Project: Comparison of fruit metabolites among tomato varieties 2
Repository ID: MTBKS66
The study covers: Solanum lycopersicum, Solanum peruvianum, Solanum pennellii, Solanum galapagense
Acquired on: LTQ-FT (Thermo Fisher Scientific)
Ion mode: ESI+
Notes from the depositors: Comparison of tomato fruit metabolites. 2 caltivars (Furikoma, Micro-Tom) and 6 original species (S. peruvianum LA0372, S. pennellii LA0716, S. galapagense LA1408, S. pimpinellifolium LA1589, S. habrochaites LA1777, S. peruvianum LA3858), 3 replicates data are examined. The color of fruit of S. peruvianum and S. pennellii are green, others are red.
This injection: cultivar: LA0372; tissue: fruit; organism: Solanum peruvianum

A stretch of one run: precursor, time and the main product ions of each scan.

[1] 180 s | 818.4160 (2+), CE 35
1222.574(7.0) | 1221.548(12.7) | 1165.549(18.9) | 1164.442(41.4) | 1066.492(8.4) | 1065.473(19.3) | 994.426(8.7) | 801.149(13.1) | 786.570(100.0) | 778.478(14.9) | 777.736(27.9) | 744.315(15.4) | 736.529(67.2) | 722.357(8.0) | 680.107(42.1) | 571.341(7.4) | 472.249(7.9) | 442.033(12.8)

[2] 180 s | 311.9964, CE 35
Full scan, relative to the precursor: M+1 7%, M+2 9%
284.035(100.0) | 269.927(47.4) | 248.050(27.7) | 247.087(7.7) | 246.080(56.0) | 211.056(6.4) | 210.065(4.8) | 206.141(5.7) | 203.932(17.8) | 176.995(5.7)

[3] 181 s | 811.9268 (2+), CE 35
1223.543(6.1) | 1166.560(19.8) | 1165.609(12.7) | 1164.647(4.6) | 1067.528(5.3) | 1066.377(5.6) | 794.158(16.3) | 788.936(32.3) | 738.372(5.6) | 737.536(100.0) | 736.868(51.0) | 728.577(6.9) | 723.599(17.1) | 722.701(5.8) | 681.012(42.3) | 680.231(39.1) | 667.497(4.3) | 666.562(17.7)

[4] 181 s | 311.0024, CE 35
283.028(100.0) | 282.244(18.8) | 268.920(35.4) | 267.895(14.0) | 248.182(8.9) | 247.079(60.3) | 246.258(13.5) | 245.048(29.3) | 244.261(4.5) | 210.202(7.4) | 209.126(6.0) | 205.035(14.9) | 203.990(8.8) | 202.986(6.9) | 177.063(5.4)

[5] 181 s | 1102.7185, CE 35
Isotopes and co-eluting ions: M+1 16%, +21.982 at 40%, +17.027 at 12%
1084.623(53.3) | 1044.329(30.3) | 971.607(9.9) | 893.330(12.5) | 892.453(13.8) | 835.191(6.8) | 666.315(100.0) | 665.362(87.4) | 648.359(25.4) | 647.281(30.7) | 608.391(6.2) | 607.526(8.6) | 504.170(7.8) | 487.420(6.5) | 486.287(22.5) | 485.267(20.2) | 391.218(6.9) | 339.198(5.9)

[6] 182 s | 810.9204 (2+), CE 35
1221.475(6.7) | 1165.565(5.9) | 1164.553(15.5) | 1065.509(8.2) | 793.499(6.1) | 788.063(18.0) | 737.427(7.2) | 736.561(100.0) | 728.095(5.3) | 722.649(17.6) | 680.468(26.5) | 679.818(29.2) | 666.011(11.6)

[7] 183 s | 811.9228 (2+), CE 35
1223.532(8.7) | 1222.569(6.7) | 1166.448(14.5) | 1165.489(10.5) | 1164.507(4.5) | 1067.519(6.0) | 1066.440(4.8) | 802.518(4.4) | 794.135(15.3) | 788.989(28.3) | 737.451(100.0) | 736.640(28.8) | 728.599(5.0) | 723.522(12.1) | 722.712(4.4) | 680.951(45.3) | 680.270(23.2) | 666.618(11.6)

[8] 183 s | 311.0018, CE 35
283.031(100.0) | 282.103(10.9) | 268.966(31.7) | 267.995(12.4) | 248.126(9.8) | 247.058(57.3) | 246.161(12.6) | 245.073(26.8) | 210.052(5.7) | 209.103(4.4) | 205.104(13.7) | 204.011(7.4) | 203.005(7.4)

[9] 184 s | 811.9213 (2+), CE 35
1223.507(8.8) | 1166.571(13.6) | 1165.504(11.9) | 1164.512(5.5) | 1067.553(5.3) | 1066.479(4.1) | 802.704(7.4) | 794.393(6.0) | 793.759(6.6) | 789.010(24.1) | 737.451(100.0) | 736.658(36.3) | 723.130(15.0) | 681.514(9.4) | 680.718(40.7) | 679.946(9.3) | 666.644(11.3)

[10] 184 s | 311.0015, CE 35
283.012(100.0) | 282.097(10.4) | 268.916(39.7) | 267.919(12.8) | 248.176(5.9) | 247.079(60.1) | 246.129(8.7) | 245.058(31.7) | 210.223(7.3) | 209.212(4.3) | 205.044(13.5) | 204.018(6.9) | 203.090(8.6)

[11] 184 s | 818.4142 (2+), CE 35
1222.534(11.0) | 1221.566(19.7) | 1165.520(32.3) | 1164.425(62.8) | 1065.396(30.6) | 800.952(30.7) | 786.956(54.9) | 786.329(100.0) | 778.158(59.9) | 777.472(13.9) | 744.549(25.5) | 736.948(25.3) | 736.339(54.1) | 722.538(22.9) | 687.963(11.3) | 680.013(80.4) | 666.078(26.5) | 472.196(13.6)

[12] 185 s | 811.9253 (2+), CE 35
1223.464(8.1) | 1166.533(14.2) | 1165.488(16.4) | 1164.488(5.6) | 1067.437(9.1) | 1066.400(8.1) | 802.742(7.4) | 794.034(13.0) | 789.562(9.3) | 788.833(22.3) | 737.561(100.0) | 736.953(65.8) | 728.632(9.4) | 723.440(17.2) | 681.398(13.8) | 680.669(65.4) | 679.872(14.1) | 666.716(14.1)

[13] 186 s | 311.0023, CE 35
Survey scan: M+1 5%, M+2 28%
283.028(100.0) | 282.145(15.4) | 269.016(44.6) | 267.980(13.9) | 248.149(7.7) | 247.045(62.8) | 246.160(12.3) | 245.050(33.9) | 210.159(6.1) | 209.127(6.4) | 205.074(16.1) | 204.021(6.9) | 203.018(6.3) | 202.059(4.8)

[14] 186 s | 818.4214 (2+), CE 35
1358.564(7.9) | 1222.649(8.2) | 1221.539(11.3) | 1165.477(17.1) | 1164.423(38.2) | 1065.437(16.5) | 994.462(9.4) | 801.576(10.7) | 800.779(9.7) | 786.631(100.0) | 778.422(18.5) | 777.720(37.7) | 744.358(10.2) | 736.867(22.1) | 736.249(37.6) | 722.610(12.2) | 680.093(48.4) | 665.855(15.4)

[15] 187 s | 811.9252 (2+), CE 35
1223.531(6.1) | 1166.488(15.5) | 1165.515(9.8) | 1164.457(6.2) | 1067.380(5.1) | 1066.427(4.6) | 802.652(4.2) | 794.153(9.3) | 789.473(8.3) | 788.813(16.3) | 738.487(4.6) | 737.437(100.0) | 736.692(26.1) | 728.592(4.5) | 723.204(16.8) | 681.442(8.7) | 680.576(59.7) | 666.826(6.5)

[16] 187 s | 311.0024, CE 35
283.047(100.0) | 282.127(13.8) | 268.942(33.9) | 267.890(13.1) | 248.126(8.4) | 247.101(57.8) | 246.102(9.4) | 245.122(26.4) | 210.172(6.0) | 209.092(6.0) | 205.034(15.7) | 204.007(6.9) | 202.974(7.3)

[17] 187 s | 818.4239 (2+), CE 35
1221.498(16.1) | 1165.500(23.0) | 1164.470(37.8) | 1065.455(17.5) | 994.371(9.2) | 801.456(9.0) | 800.779(9.0) | 787.448(18.8) | 786.644(100.0) | 778.527(29.1) | 777.796(34.9) | 737.430(9.4) | 736.522(66.5) | 722.540(10.1) | 680.493(30.5) | 679.818(24.9) | 666.077(17.0) | 472.297(9.2)

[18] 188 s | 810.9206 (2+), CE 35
1221.490(8.8) | 1165.493(17.6) | 1164.448(24.1) | 1066.462(5.3) | 1065.428(12.2) | 994.364(5.9) | 801.646(4.8) | 793.196(13.0) | 788.989(5.7) | 788.125(24.2) | 737.030(81.1) | 736.371(100.0) | 727.654(7.3) | 722.580(17.5) | 680.862(6.1) | 680.061(83.2) | 671.312(4.6) | 666.078(20.6)

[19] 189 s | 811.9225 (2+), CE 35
1223.517(8.2) | 1167.394(5.3) | 1166.419(18.1) | 1165.510(12.3) | 1164.646(7.6) | 1067.363(6.0) | 1066.446(5.0) | 793.960(14.0) | 789.674(5.0) | 788.878(23.3) | 737.492(100.0) | 736.854(56.4) | 728.448(11.9) | 723.531(15.7) | 722.704(5.8) | 680.929(49.4) | 680.154(26.6) | 666.692(20.3)

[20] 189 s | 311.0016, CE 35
282.996(100.0) | 282.019(9.4) | 268.957(36.1) | 267.997(14.7) | 248.101(10.5) | 247.021(64.4) | 246.026(9.8) | 245.032(31.4) | 210.095(6.5) | 209.039(5.4) | 205.107(15.0) | 204.036(6.5) | 203.015(7.2) | 201.981(5.2)

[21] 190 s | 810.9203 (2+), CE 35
1222.485(5.4) | 1221.469(6.7) | 1165.548(9.4) | 1164.497(18.1) | 1066.398(4.3) | 1065.443(6.3) | 994.444(4.1) | 793.133(8.4) | 788.514(10.5) | 787.786(8.8) | 737.398(8.4) | 736.582(100.0) | 727.645(4.1) | 722.603(14.8) | 680.980(4.1) | 680.033(51.6) | 666.463(7.1) | 665.763(8.8)

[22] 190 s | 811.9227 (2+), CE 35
1223.518(7.5) | 1222.420(4.8) | 1167.458(4.8) | 1166.513(20.5) | 1165.559(13.1) | 1164.615(7.1) | 1067.464(7.0) | 1066.477(7.0) | 794.132(13.0) | 789.492(6.8) | 788.774(34.4) | 737.484(100.0) | 736.813(59.7) | 729.019(11.1) | 723.375(17.7) | 680.948(49.0) | 680.194(23.0) | 666.106(7.4)

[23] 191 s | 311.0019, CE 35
283.032(100.0) | 282.236(15.2) | 268.973(32.5) | 268.013(16.1) | 248.067(8.2) | 247.062(62.7) | 246.119(13.0) | 245.086(30.6) | 210.123(6.3) | 209.179(6.4) | 205.088(13.8) | 204.001(5.7) | 202.987(7.5)

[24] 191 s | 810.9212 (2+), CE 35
1221.535(6.1) | 1165.608(8.8) | 1164.530(19.5) | 1065.406(8.2) | 994.462(4.6) | 794.009(4.8) | 793.240(6.2) | 788.537(11.2) | 787.820(14.5) | 737.380(13.7) | 736.544(100.0) | 727.783(5.3) | 722.974(8.2) | 722.332(9.1) | 680.499(31.1) | 679.786(30.5) | 666.552(5.6) | 665.857(13.6)

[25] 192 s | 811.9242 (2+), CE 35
1223.551(6.7) | 1222.508(5.4) | 1166.471(12.3) | 1165.650(12.9) | 1164.703(7.1) | 1067.409(7.0) | 1066.443(8.8) | 794.148(17.3) | 789.557(7.5) | 788.872(23.4) | 737.978(29.5) | 737.327(100.0) | 736.653(35.2) | 723.629(20.0) | 681.051(39.5) | 680.327(34.6) | 666.934(13.1) | 666.230(7.3)

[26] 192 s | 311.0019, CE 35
282.993(100.0) | 282.147(12.9) | 268.923(38.6) | 267.937(11.7) | 248.140(9.9) | 247.087(56.9) | 246.156(13.0) | 245.056(29.2) | 244.181(4.0) | 210.081(5.9) | 209.094(6.7) | 205.105(13.0) | 204.017(7.0) | 203.014(7.4) | 202.032(4.3) | 177.065(4.1)

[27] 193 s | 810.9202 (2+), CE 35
1221.569(7.0) | 1165.525(8.7) | 1164.489(17.4) | 1065.441(6.6) | 793.475(7.9) | 788.081(16.2) | 736.617(100.0) | 727.723(5.2) | 722.648(11.1) | 680.147(52.3) | 666.027(12.6)

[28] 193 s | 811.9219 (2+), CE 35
1223.541(5.3) | 1166.436(12.6) | 1165.449(10.2) | 1164.487(4.1) | 1067.538(5.2) | 1066.434(4.9) | 794.433(8.3) | 788.979(21.2) | 737.976(25.2) | 737.109(100.0) | 723.484(12.9) | 680.950(30.8) | 680.242(18.3) | 666.657(10.7)

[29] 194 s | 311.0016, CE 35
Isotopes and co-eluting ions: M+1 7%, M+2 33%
283.093(100.0) | 282.249(17.2) | 269.033(37.9) | 268.008(15.5) | 247.996(8.2) | 247.075(66.0) | 246.135(11.0) | 245.054(29.8) | 210.162(6.2) | 209.071(6.2) | 205.070(13.6) | 203.996(8.6) | 203.042(7.8)

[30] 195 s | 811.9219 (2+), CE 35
1223.469(7.9) | 1166.510(17.0) | 1165.556(9.6) | 1164.571(7.4) | 1067.522(7.5) | 1066.496(6.4) | 802.634(7.1) | 794.204(13.4) | 788.960(26.7) | 737.991(26.1) | 737.312(100.0) | 736.694(36.9) | 723.314(12.7) | 681.475(11.9) | 680.631(57.6) | 679.786(8.3) | 667.004(10.8) | 666.177(7.1)

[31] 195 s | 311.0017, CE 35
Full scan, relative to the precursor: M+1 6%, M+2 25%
283.040(100.0) | 282.214(14.4) | 269.061(40.5) | 267.998(14.1) | 248.188(10.0) | 247.109(64.1) | 246.077(10.8) | 245.090(28.3) | 210.184(5.8) | 209.062(7.5) | 205.065(14.1) | 204.012(8.6) | 203.027(7.3) | 178.053(5.4)

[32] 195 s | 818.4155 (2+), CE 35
1222.513(7.7) | 1221.482(12.8) | 1165.559(17.5) | 1164.431(39.3) | 1065.441(14.8) | 994.422(8.0) | 801.675(8.6) | 800.801(7.7) | 786.617(100.0) | 778.477(10.9) | 777.844(35.2) | 744.488(11.9) | 736.984(18.0) | 736.283(50.3) | 722.344(8.3) | 687.699(7.2) | 679.992(52.7) | 665.991(14.5)

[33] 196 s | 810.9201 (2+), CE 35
1222.526(4.6) | 1221.419(5.9) | 1165.551(6.7) | 1164.532(16.9) | 1065.447(6.8) | 793.152(6.5) | 788.029(16.1) | 737.412(10.3) | 736.563(100.0) | 722.593(14.0) | 680.964(6.5) | 680.030(51.8) | 666.003(14.3)

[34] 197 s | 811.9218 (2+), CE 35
1223.480(6.1) | 1222.482(4.6) | 1166.514(16.1) | 1165.597(14.5) | 1164.496(6.5) | 1067.518(5.0) | 1066.497(5.3) | 995.457(5.0) | 794.074(15.4) | 788.949(25.4) | 737.501(100.0) | 736.837(44.6) | 723.502(12.2) | 722.749(4.9) | 680.943(55.7) | 680.205(20.3) | 667.050(9.7) | 666.307(8.8)

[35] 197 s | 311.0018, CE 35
283.071(100.0) | 282.089(10.9) | 268.991(35.6) | 267.884(14.4) | 248.101(7.4) | 247.096(60.4) | 246.115(10.8) | 244.943(30.3) | 210.181(6.4) | 209.137(6.2) | 205.035(17.4) | 203.971(8.2) | 203.016(6.1)

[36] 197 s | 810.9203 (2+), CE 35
1222.515(4.7) | 1221.526(7.3) | 1165.479(8.8) | 1164.513(16.0) | 1065.417(6.5) | 793.522(10.0) | 787.998(17.8) | 737.421(10.3) | 736.540(100.0) | 727.778(4.5) | 722.777(13.8) | 680.896(7.1) | 680.034(45.7) | 666.000(10.2)

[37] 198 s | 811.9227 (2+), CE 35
1223.600(4.9) | 1166.480(16.8) | 1165.476(10.4) | 1164.464(5.2) | 1067.454(6.2) | 1066.429(4.3) | 794.163(11.0) | 789.460(6.9) | 788.765(16.9) | 737.847(14.8) | 737.163(100.0) | 723.939(6.7) | 723.192(11.5) | 681.430(9.6) | 680.828(31.2) | 680.214(18.1) | 666.901(12.8) | 666.114(8.2)

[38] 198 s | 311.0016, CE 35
282.980(100.0) | 282.131(12.2) | 268.892(37.9) | 267.892(13.1) | 248.177(8.0) | 247.056(59.5) | 246.182(11.8) | 245.033(27.4) | 210.121(6.9) | 209.097(5.4) | 205.038(13.8) | 203.973(8.0) | 203.100(7.9)

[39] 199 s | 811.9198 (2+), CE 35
1223.703(8.2) | 1222.516(5.3) | 1166.527(13.9) | 1165.485(13.7) | 1164.598(5.7) | 1066.513(5.7) | 802.611(5.0) | 794.166(13.2) | 788.972(29.0) | 738.057(19.2) | 737.347(100.0) | 736.680(30.3) | 728.833(5.2) | 723.393(10.6) | 680.952(42.4) | 680.189(22.0) | 667.026(7.0) | 666.297(7.3)

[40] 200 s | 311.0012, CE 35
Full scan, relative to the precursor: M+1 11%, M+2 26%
282.983(100.0) | 282.129(16.2) | 268.922(42.6) | 267.929(15.3) | 248.091(8.7) | 247.057(60.8) | 246.157(12.6) | 245.054(34.5) | 210.221(6.3) | 209.244(4.7) | 205.058(14.9) | 204.027(8.3) | 203.009(7.4)

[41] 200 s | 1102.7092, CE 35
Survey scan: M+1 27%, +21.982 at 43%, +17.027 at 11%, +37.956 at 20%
1084.568(41.4) | 1074.499(5.8) | 1044.375(34.2) | 989.472(5.7) | 971.425(5.6) | 893.406(8.1) | 892.466(17.9) | 746.349(4.9) | 666.258(100.0) | 665.270(82.4) | 648.257(20.6) | 647.267(21.6) | 608.395(14.2) | 607.438(4.8) | 487.175(5.9) | 486.177(20.0) | 485.177(16.0) | 339.172(7.3)

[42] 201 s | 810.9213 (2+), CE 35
1222.631(6.3) | 1221.532(11.9) | 1165.493(17.0) | 1164.510(29.8) | 1066.435(6.4) | 1065.395(10.1) | 994.360(5.7) | 801.663(4.4) | 793.177(14.4) | 788.599(15.3) | 787.853(16.1) | 736.962(95.8) | 736.326(100.0) | 727.755(5.9) | 722.675(23.5) | 680.131(90.3) | 666.060(23.0) | 308.328(4.6)

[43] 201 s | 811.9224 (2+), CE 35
1223.555(4.4) | 1166.496(11.1) | 1165.486(8.8) | 1164.521(4.4) | 1066.600(4.0) | 794.198(12.3) | 789.003(20.8) | 737.959(16.8) | 737.162(100.0) | 728.284(6.9) | 723.498(12.7) | 680.955(41.6) | 680.217(14.8) | 666.990(10.9) | 666.117(5.0)

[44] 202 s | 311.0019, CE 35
283.047(100.0) | 282.154(14.6) | 269.046(34.4) | 268.019(15.8) | 248.141(7.8) | 247.090(61.4) | 246.247(15.1) | 245.164(27.5) | 244.262(4.6) | 210.055(6.5) | 205.134(16.0) | 204.008(8.5) | 202.956(8.2) | 201.920(4.3) | 178.011(4.1)

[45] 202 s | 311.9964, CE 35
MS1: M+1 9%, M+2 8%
283.961(100.0) | 269.950(53.7) | 249.122(4.3) | 248.047(29.2) | 247.135(8.9) | 246.034(54.7) | 211.097(5.5) | 210.109(4.8) | 206.105(10.1) | 204.004(17.7) | 177.032(4.5)

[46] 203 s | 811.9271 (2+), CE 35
1223.568(7.2) | 1222.635(4.4) | 1166.555(14.5) | 1165.589(11.7) | 1067.528(5.1) | 1066.553(5.4) | 802.609(6.3) | 794.467(7.4) | 793.829(5.2) | 788.985(25.5) | 737.454(100.0) | 736.643(32.5) | 728.585(6.0) | 723.484(13.7) | 722.715(4.9) | 681.075(34.8) | 680.342(31.1) | 666.622(11.4)

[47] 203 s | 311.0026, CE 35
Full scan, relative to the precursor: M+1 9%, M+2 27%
283.020(100.0) | 282.120(11.5) | 268.955(38.7) | 267.923(10.8) | 248.157(10.1) | 247.077(58.3) | 246.083(11.3) | 245.040(26.7) | 212.217(4.3) | 210.164(5.1) | 209.174(5.7) | 205.027(15.0) | 203.954(10.1) | 203.022(7.2) | 202.059(4.2) | 178.095(4.9)

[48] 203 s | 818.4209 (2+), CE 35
1358.513(6.9) | 1222.524(7.4) | 1221.551(14.7) | 1165.517(18.9) | 1164.496(40.2) | 1066.484(7.7) | 1065.412(16.2) | 994.454(11.9) | 800.987(17.8) | 786.556(100.0) | 778.015(48.2) | 744.468(11.6) | 736.536(68.0) | 722.619(13.4) | 679.997(60.6) | 665.957(13.6) | 642.268(6.3) | 472.299(6.2)

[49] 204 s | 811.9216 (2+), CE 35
1223.649(6.0) | 1222.576(5.0) | 1166.541(14.9) | 1165.520(9.0) | 1164.582(5.8) | 1067.673(4.1) | 1066.565(4.1) | 794.097(11.6) | 788.969(20.1) | 737.462(100.0) | 736.641(30.6) | 728.943(4.5) | 723.510(11.2) | 722.623(4.2) | 680.946(44.5) | 680.211(21.7) | 667.036(8.1) | 666.342(6.1)

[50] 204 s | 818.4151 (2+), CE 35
1358.579(7.3) | 1222.556(6.2) | 1221.520(12.8) | 1165.586(15.5) | 1164.484(34.9) | 1065.384(16.5) | 994.454(11.5) | 800.993(17.0) | 786.563(100.0) | 778.414(14.8) | 777.778(32.9) | 744.523(13.5) | 736.510(58.5) | 722.547(16.2) | 688.013(7.6) | 680.021(47.8) | 665.953(11.7) | 472.331(7.4)

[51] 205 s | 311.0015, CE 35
282.988(100.0) | 282.100(11.4) | 268.962(37.2) | 267.986(13.5) | 248.032(7.9) | 247.001(63.0) | 246.017(11.2) | 245.016(32.5) | 210.110(5.7) | 209.109(5.7) | 205.065(12.3) | 204.028(6.5) | 203.053(7.0) | 202.039(4.1)

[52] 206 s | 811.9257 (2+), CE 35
1223.680(6.5) | 1166.582(18.0) | 1165.456(12.9) | 1164.520(6.2) | 1067.490(5.7) | 1066.497(5.4) | 794.125(15.5) | 789.476(9.2) | 788.826(19.2) | 738.426(7.5) | 737.492(100.0) | 736.749(46.0) | 728.824(5.8) | 723.301(17.5) | 680.934(53.0) | 680.200(28.9) | 666.831(13.5) | 666.076(5.8)

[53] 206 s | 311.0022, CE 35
282.987(100.0) | 282.013(11.5) | 269.035(36.3) | 267.967(12.8) | 248.056(9.8) | 247.030(60.7) | 246.100(11.5) | 245.037(29.4) | 210.184(6.8) | 209.073(6.6) | 205.088(13.2) | 204.033(8.0) | 203.012(6.5)

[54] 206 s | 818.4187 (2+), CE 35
1358.666(6.6) | 1222.482(9.4) | 1221.425(13.9) | 1165.582(15.1) | 1164.513(46.5) | 1066.512(7.7) | 1065.480(15.3) | 994.512(7.6) | 801.081(19.8) | 786.615(100.0) | 777.969(49.6) | 744.170(9.9) | 736.542(70.0) | 727.758(6.1) | 722.524(13.9) | 679.987(54.0) | 666.065(16.5) | 472.237(8.3)

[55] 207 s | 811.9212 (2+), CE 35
1223.553(9.4) | 1166.519(18.0) | 1165.518(12.8) | 1164.489(6.0) | 794.567(11.3) | 793.829(8.9) | 789.168(34.4) | 738.032(20.8) | 737.368(100.0) | 736.712(37.8) | 729.046(6.8) | 728.369(6.0) | 723.416(18.6) | 722.761(6.7) | 680.915(56.6) | 680.109(25.3) | 667.004(12.7) | 666.268(8.0)

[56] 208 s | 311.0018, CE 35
283.040(100.0) | 282.268(13.1) | 268.954(36.0) | 267.917(11.2) | 248.096(9.8) | 247.063(54.4) | 246.143(11.1) | 245.045(30.1) | 243.971(4.1) | 210.072(6.1) | 209.099(5.7) | 205.043(14.5) | 204.000(6.4) | 203.053(7.2)

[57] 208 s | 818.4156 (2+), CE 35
1358.554(6.7) | 1222.541(8.2) | 1221.439(17.0) | 1165.565(18.1) | 1164.490(43.9) | 1066.385(6.6) | 1065.429(20.5) | 994.394(9.6) | 800.992(14.7) | 786.580(100.0) | 777.984(49.3) | 744.492(16.2) | 736.544(77.7) | 727.551(7.6) | 722.558(15.5) | 679.989(50.9) | 665.998(19.5) | 472.267(9.7)

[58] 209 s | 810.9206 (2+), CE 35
1222.452(7.7) | 1221.434(12.9) | 1165.466(15.9) | 1164.520(24.6) | 1065.409(11.1) | 994.417(9.1) | 793.145(7.3) | 788.529(14.2) | 787.788(16.1) | 736.987(93.3) | 736.304(100.0) | 727.641(10.3) | 723.035(8.9) | 722.396(14.3) | 680.453(38.7) | 679.835(54.5) | 666.442(8.0) | 665.827(8.1)

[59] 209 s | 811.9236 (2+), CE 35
1223.615(5.3) | 1166.513(12.5) | 1165.616(12.2) | 1164.511(4.9) | 1067.534(4.4) | 1066.476(4.4) | 794.466(6.3) | 793.828(4.5) | 789.567(6.7) | 788.840(11.7) | 738.085(21.4) | 737.160(100.0) | 723.267(13.5) | 681.447(10.0) | 680.706(42.9) | 679.907(7.4) | 666.927(7.3) | 666.164(5.1)

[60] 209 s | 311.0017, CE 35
283.082(100.0) | 281.984(11.3) | 268.966(34.4) | 267.992(15.2) | 248.035(8.1) | 247.010(55.5) | 246.060(9.4) | 245.048(28.0) | 210.042(7.3) | 208.950(5.1) | 205.082(11.0) | 204.021(6.3) | 203.121(6.3)
